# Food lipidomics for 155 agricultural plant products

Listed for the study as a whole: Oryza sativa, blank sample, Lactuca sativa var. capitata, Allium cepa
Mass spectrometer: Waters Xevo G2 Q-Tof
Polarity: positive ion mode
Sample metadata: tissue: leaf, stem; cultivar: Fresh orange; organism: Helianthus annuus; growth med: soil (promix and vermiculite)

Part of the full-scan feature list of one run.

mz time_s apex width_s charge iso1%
170.130 756 9.8e2 7 - -
241.201 756 3.5e2 2 - -
125.102 756 3.1e2 5 - -
893.544 756 3.5e2 2 - -
713.508 756 3.2e2 4 - -
712.467 756 3.1e2 2 - -
573.477 757 5.0e2 1 - -
392.289 757 5.0e2 2 - -
872.573 757 3.3e2 2 - -
695.460 758 6.4e2 2 - -
171.150 758 3.7e2 3 - -
689.484 758 5.3e2 2 - -
697.462 758 5.2e2 1 - -
129.103 758 4.0e2 2 - -
199.171 759 3.7e2 3 - -
190.957 759 9.0e2 9 - -
128.101 759 3.2e2 2 - -
118.086 759 4.9e2 6 - -
149.023 759 6.9e2 6 - -
125.107 759 4.9e2 3 - -
207.160 760 4.5e2 2 - -
710.458 760 3.6e2 2 - -
241.204 760 4.6e2 8 - -
713.500 760 4.5e2 1 - -
714.523 760 8.0e2 4 - -
724.476 760 3.2e2 2 - -
717.436 761 6.8e2 2 - -
188.957 761 9.8e2 5 - -
169.133 761 5.6e2 3 - -
391.287 761 8.2e2 2 - -
716.510 761 7.8e2 2 - -
693.430 761 3.6e2 2 - -
234.053 761 3.1e2 5 - -
689.492 762 5.5e2 2 - -
111.088 762 4.2e2 2 - -
147.931 762 1.1e3 16 - -
872.586 762 3.7e2 3 - -
714.507 762 1.2e3 5 1 52
691.521 763 5.4e2 2 - -
713.489 763 6.9e2 2 - -
391.283 763 6.3e2 6 - -
147.930 763 1.2e3 9 - -
714.482 763 5.7e2 2 - -
125.102 763 4.9e2 2 - -
695.433 763 4.4e2 2 - -
139.121 764 3.8e2 6 - -
693.449 764 3.2e2 4 - -
170.128 764 7.6e2 2 - -
241.202 765 3.8e2 2 - -
715.500 765 4.3e2 2 - -
129.103 765 3.3e2 4 - -
688.501 765 6.5e2 4 - -
673.475 765 3.7e2 2 - -
207.155 765 3.3e2 3 - -
716.515 766 5.6e2 3 - -
575.490 766 5.1e2 2 - -
118.087 766 5.6e2 2 - -
695.466 766 9.3e2 8 1 38
697.467 767 5.5e2 2 - -
111.089 767 4.7e2 4 - -
241.206 767 3.2e2 2 - -
170.130 768 8.5e2 4 - -
714.506 768 1.4e3 11 - -
118.086 768 6.8e2 1 - -
710.477 768 3.6e2 5 - -
716.471 768 3.2e2 2 - -
689.492 769 5.2e2 6 - -
697.476 769 4.0e2 5 - -
711.469 769 3.4e2 3 - -
691.506 769 8.2e2 5 - -
715.500 769 6.2e2 2 - -
716.526 769 5.6e2 8 - -
391.278 769 4.9e2 3 1 34
171.147 769 3.7e2 6 - -
114.089 769 3.6e2 1 - -
149.028 770 3.6e2 2 - -
711.453 770 3.4e2 2 - -
692.512 770 4.1e2 1 - -
688.480 771 5.8e2 4 - -
144.983 771 3.2e2 2 - -
690.482 772 6.0e2 1 - -
735.418 772 3.8e2 2 - -
188.957 772 6.4e2 2 - -
190.959 772 5.7e2 5 - -
118.089 772 3.9e2 3 - -
712.490 772 9.2e2 5 - -
715.510 773 5.1e2 9 - -
128.104 773 3.5e2 1 - -
695.459 773 3.7e2 2 - -
691.492 773 3.1e2 2 - -
391.292 773 3.2e2 5 - -
147.930 774 1.2e3 4 - -
118.085 774 4.3e2 2 - -
190.955 774 9.7e2 3 - -
691.506 775 5.6e2 2 - -
690.508 776 1.2e3 2 - -
714.484 776 3.3e2 3 - -
712.500 776 6.1e2 2 - -
713.501 776 6.0e2 7 - -
170.134 776 4.0e2 2 - -
